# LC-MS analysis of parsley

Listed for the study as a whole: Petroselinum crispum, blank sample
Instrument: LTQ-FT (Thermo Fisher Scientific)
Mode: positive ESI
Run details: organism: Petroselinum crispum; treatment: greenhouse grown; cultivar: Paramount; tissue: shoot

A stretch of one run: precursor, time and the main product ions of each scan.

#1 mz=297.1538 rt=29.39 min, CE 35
mass/charge;INTENSITY
141.1160;4
155.0568;3
171.0052;5
198.0556;3
223.1942;8
239.1120;10
251.1464;19
256.1409;5
261.1669;4
279.0779;100
281.0872;4

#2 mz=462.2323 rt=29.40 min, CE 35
mass/charge;INTENSITY
134.8447;4
166.0251;100
297.0184;4

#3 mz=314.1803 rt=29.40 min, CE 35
mass/charge;INTENSITY
134.9980;27
286.3088;4
295.7528;9
296.7565;100

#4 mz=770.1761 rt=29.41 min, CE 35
mass/charge;INTENSITY
554.2473;4
566.1183;35
641.1817;100
695.1003;16
752.0864;8

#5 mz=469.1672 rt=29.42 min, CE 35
mass/charge;INTENSITY
149.0513;7
165.8921;4
168.0213;7
175.1946;4
236.2214;6
243.1755;6
244.0002;6
245.9585;4
248.7810;17
251.9148;6
254.9963;6
259.0628;5
288.2734;11
305.8787;8
307.1895;68
310.0008;4
315.2534;7
320.0693;4
335.2762;8
351.1644;88
355.1631;9
368.9331;5
375.4106;7
378.7080;4
380.0261;12
381.1916;14
387.9557;5
393.8372;19
397.0628;11
408.9956;5
415.1982;23
416.0746;4
425.2205;6
433.0844;36
451.0231;100
451.9504;17

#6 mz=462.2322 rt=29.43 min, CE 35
mass/charge;INTENSITY
134.9348;4
165.9710;100
296.8875;3

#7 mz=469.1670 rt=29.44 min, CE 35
mass/charge;INTENSITY
148.9713;22
166.1105;9
167.0890;19
178.1991;7
231.0607;20
253.1614;6
277.0476;6
288.0999;8
289.1127;7
295.9786;10
306.3745;24
307.2039;89
321.1862;8
333.0774;6
335.2252;10
338.9755;16
349.4290;7
351.1290;86
366.6905;7
374.8451;7
375.4624;18
380.2456;10
391.1732;8
394.2084;9
396.3635;14
397.0319;9
398.0175;15
404.2601;8
414.7735;39
415.8005;13
425.1914;13
433.1398;12
441.4218;6
450.3123;25
451.1911;100
452.3791;9

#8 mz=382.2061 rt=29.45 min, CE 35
mass/charge;INTENSITY
166.9962;4
220.1195;100
328.3605;4
346.3151;5
364.3089;12

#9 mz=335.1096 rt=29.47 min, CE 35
mass/charge;INTENSITY
136.9356;100
138.0717;16
172.9918;9
179.8683;3
255.0639;3
316.1726;8
317.1635;16

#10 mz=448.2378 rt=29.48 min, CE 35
mass/charge;INTENSITY
166.0591;5
269.2352;100
286.2552;6
316.0502;3
377.2933;5
430.3205;13
431.0886;15
435.4273;3

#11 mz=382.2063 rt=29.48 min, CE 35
mass/charge;INTENSITY
136.0012;5
166.8564;3
220.1421;100
346.2454;7
364.3367;24

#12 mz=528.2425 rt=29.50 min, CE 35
mass/charge;INTENSITY
165.1598;9
166.0001;100
183.1185;3
200.9252;39
362.3888;5
363.0179;6
510.0021;5

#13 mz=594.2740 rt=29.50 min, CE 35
mass/charge;INTENSITY
266.1676;5
266.9913;30
295.1962;8
296.2412;17
296.9323;100
298.1274;7
428.4222;23
429.0528;18
462.1628;6

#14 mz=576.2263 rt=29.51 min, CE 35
mass/charge;INTENSITY
166.1074;100
357.1704;10
375.1179;7
414.3636;14
558.2249;14

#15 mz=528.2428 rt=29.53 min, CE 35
mass/charge;INTENSITY
153.1126;4
165.9169;100
182.9776;4
200.9777;39
362.6525;4
510.1176;4

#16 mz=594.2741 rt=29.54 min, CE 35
mass/charge;INTENSITY
266.1025;4
266.9518;23
295.1415;4
296.1600;27
296.8152;100
298.0971;4
428.0090;6
428.9444;21

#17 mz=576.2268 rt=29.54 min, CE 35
mass/charge;INTENSITY
166.1140;100
357.2144;4
414.3608;11
557.4442;6
558.1219;9

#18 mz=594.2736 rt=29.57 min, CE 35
mass/charge;INTENSITY
266.8330;25
294.9468;5
296.0695;15
296.7653;100
428.2361;12
428.8431;32
461.9025;6
576.3146;3

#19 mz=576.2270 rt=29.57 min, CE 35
mass/charge;INTENSITY
166.0805;100
414.3174;21
558.0867;9

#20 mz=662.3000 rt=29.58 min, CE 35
mass/charge;INTENSITY
197.1578;10
215.2174;8
226.9735;31
237.0096;13
241.1126;12
245.1130;8
258.0869;12
258.9978;15
262.8679;30
271.2092;7
281.2311;100
294.8476;38
299.2289;69
316.9382;43
319.3296;12
328.3730;27
329.2987;12
346.3203;41
347.0385;22
352.2131;8
421.1247;9
442.0974;21
443.1064;39
460.4471;53
461.5454;15
464.5186;7
472.2760;14
478.8766;32
485.1047;9
496.8193;14
498.4777;10
529.3398;10
533.2294;22
546.3194;9
608.1741;7
644.0914;97

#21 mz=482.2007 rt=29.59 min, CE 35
mass/charge;INTENSITY
165.9706;100
320.1143;3

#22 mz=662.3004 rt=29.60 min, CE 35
mass/charge;INTENSITY
201.0223;11
209.1021;8
214.9538;13
245.0578;22
247.3098;9
257.1387;18
258.8551;54
263.1199;48
271.2922;13
281.1448;100
286.9043;20
295.1456;45
298.0076;9
299.1036;58
300.0916;24
310.9525;21
312.9158;16
316.3889;41
317.1255;39
328.6859;14
329.3448;7
368.8798;10
389.2296;28
425.0424;16
443.2047;37
448.2668;9
461.0184;40
478.6757;36
486.2791;9
495.5535;8
497.2128;12
534.1066;15
587.2350;17
643.5854;10
644.2001;94
653.3159;18

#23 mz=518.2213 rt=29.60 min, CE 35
mass/charge;INTENSITY
166.0403;100
280.9690;8
299.1070;13
317.2353;7
334.6555;12
335.3265;14
353.1279;10
387.2693;4
500.2299;6
501.2720;10

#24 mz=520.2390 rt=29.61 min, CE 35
mass/charge;INTENSITY
166.0296;100
167.2049;8
168.1530;4
175.0891;3
276.2529;4
298.0129;3
337.1568;12
355.0182;7
358.2215;6
366.2888;6
387.8118;14
390.4357;4
391.2188;5
399.3352;7
474.2530;5
484.1646;4
502.2267;36

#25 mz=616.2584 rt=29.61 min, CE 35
mass/charge;INTENSITY
230.9604;11
270.9637;4
289.0287;5
304.3633;4
379.0711;18
396.9283;47
414.7348;15
431.8280;7
433.0437;18
436.2031;4
571.4426;4
580.2748;6
597.3516;7
598.1136;100
599.5320;5

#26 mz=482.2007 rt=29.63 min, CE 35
mass/charge;INTENSITY
165.9437;100
464.2067;3

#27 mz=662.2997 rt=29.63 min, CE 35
mass/charge;INTENSITY
195.7822;7
199.1400;6
241.0251;7
258.7702;25
263.1690;58
276.9835;5
280.3467;19
281.2003;56
292.7636;8
294.7906;45
298.9118;40
311.2148;14
312.8517;29
322.9536;5
329.3918;18
334.9684;21
346.7181;73
362.3715;8
368.3387;7
389.1115;6
398.3239;8
407.1854;11
424.9259;13
441.0415;6
442.9373;26
460.4528;30
471.9655;9
478.6582;27
479.3589;30
496.9977;17
500.2850;9
503.7970;6
530.1935;17
542.9745;13
640.2803;6
644.2042;100

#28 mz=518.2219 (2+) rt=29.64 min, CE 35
mass/charge;INTENSITY
166.0033;100
299.0509;9
316.9156;8
334.6331;4
335.2397;11
349.8585;3
353.1223;5
499.7178;5
500.7894;6
501.4268;6
654.1105;7
660.2268;20

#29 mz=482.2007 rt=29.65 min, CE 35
mass/charge;INTENSITY
166.0443;100
167.1719;77
205.2548;3
270.2468;4
285.0711;6
293.2709;4
321.1503;10
350.3830;9
354.0879;14
365.2828;6
381.2448;6
396.3229;4
408.2461;3
447.1238;3
450.7738;8
465.2771;14
466.0850;3

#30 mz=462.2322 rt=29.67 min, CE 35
mass/charge;INTENSITY
134.9275;7
165.9851;100
167.0215;73
297.9714;4
301.0329;3
445.3267;7

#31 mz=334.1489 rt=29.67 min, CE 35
mass/charge;INTENSITY
136.9664;100
180.0100;4
316.0717;6

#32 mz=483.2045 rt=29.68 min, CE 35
mass/charge;INTENSITY
166.0328;100
167.0335;65
303.1578;7
307.2073;5
320.3625;7
321.1167;10
354.0378;3
381.0652;3
437.2187;3
448.2709;4
465.2635;8
466.3391;3
474.3030;4

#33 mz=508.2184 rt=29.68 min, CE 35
mass/charge;INTENSITY
145.9756;5
166.0316;100
186.9183;4
194.2033;3
219.0016;4
235.0008;4
254.9180;3
288.2062;4
292.9834;10
306.7479;15
310.2175;7
317.1158;5
323.7390;5
324.7530;18
328.3112;7
336.8771;4
342.3495;8
346.0728;17
354.9802;3
359.0419;3
361.1175;5
377.1710;8
379.2351;11
402.3726;10
407.2569;4
438.3855;7
439.2054;18
455.0484;7
464.3239;4
489.0021;4
490.0448;19

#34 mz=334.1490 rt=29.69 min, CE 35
mass/charge;INTENSITY
136.9736;100
180.0339;3
316.1091;3

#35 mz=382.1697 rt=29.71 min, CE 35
mass/charge;INTENSITY
201.9906;4
220.0406;100
346.3569;4
364.3101;20

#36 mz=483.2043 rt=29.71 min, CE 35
mass/charge;INTENSITY
163.8600;3
165.9416;100
167.0154;60
218.9731;4
272.1422;4
293.1397;6
303.2086;5
307.0615;16
320.9827;40
331.6993;5
336.9549;3
339.1746;4
348.1036;4
351.2106;11
354.0082;20
364.8866;6
397.1839;7
448.2577;3
465.0935;22
474.2066;5

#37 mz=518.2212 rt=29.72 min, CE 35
mass/charge;INTENSITY
165.9970;100
281.0384;4
299.0792;8
335.0677;9
501.3286;4

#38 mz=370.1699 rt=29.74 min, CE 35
mass/charge;INTENSITY
155.0262;14
166.1545;5
172.8610;10
189.1548;3
190.1087;15
191.0714;34
208.1959;5
299.0120;17
308.1570;4
317.1779;10
324.1273;15
328.2227;6
333.7015;16
334.9565;100
352.1986;50
353.0288;74

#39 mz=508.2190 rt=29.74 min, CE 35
mass/charge;INTENSITY
145.0541;17
166.1269;100
170.9454;7
193.1322;5
213.1796;4
260.0108;4
293.2279;25
311.0265;5
324.7065;25
328.2239;4
342.9709;3
346.1317;30
349.3755;10
354.9125;4
361.3075;15
366.9310;5
377.1259;4
377.8531;3
379.0385;9
407.2843;4
424.2863;4
427.4073;5
438.3717;7
442.0744;7
455.1903;18
464.2843;5
490.0744;72
491.3039;4
498.9314;5

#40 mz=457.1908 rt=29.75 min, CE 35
mass/charge;INTENSITY
162.8882;8
209.0227;10
237.0444;15
239.0918;10
272.2663;11
276.8845;6
278.0711;5
294.8584;12
300.3212;4
303.0754;7
321.0493;32
323.1437;19
324.1229;17
325.3164;14
327.2069;9
335.8718;4
339.1284;100
342.9981;6
352.0826;4
359.0628;13
361.2916;6
368.7594;6
392.8938;8
395.0609;7
411.2387;19
413.2700;21
415.8909;5
419.3773;6
421.1721;5
436.9037;11
439.2758;73
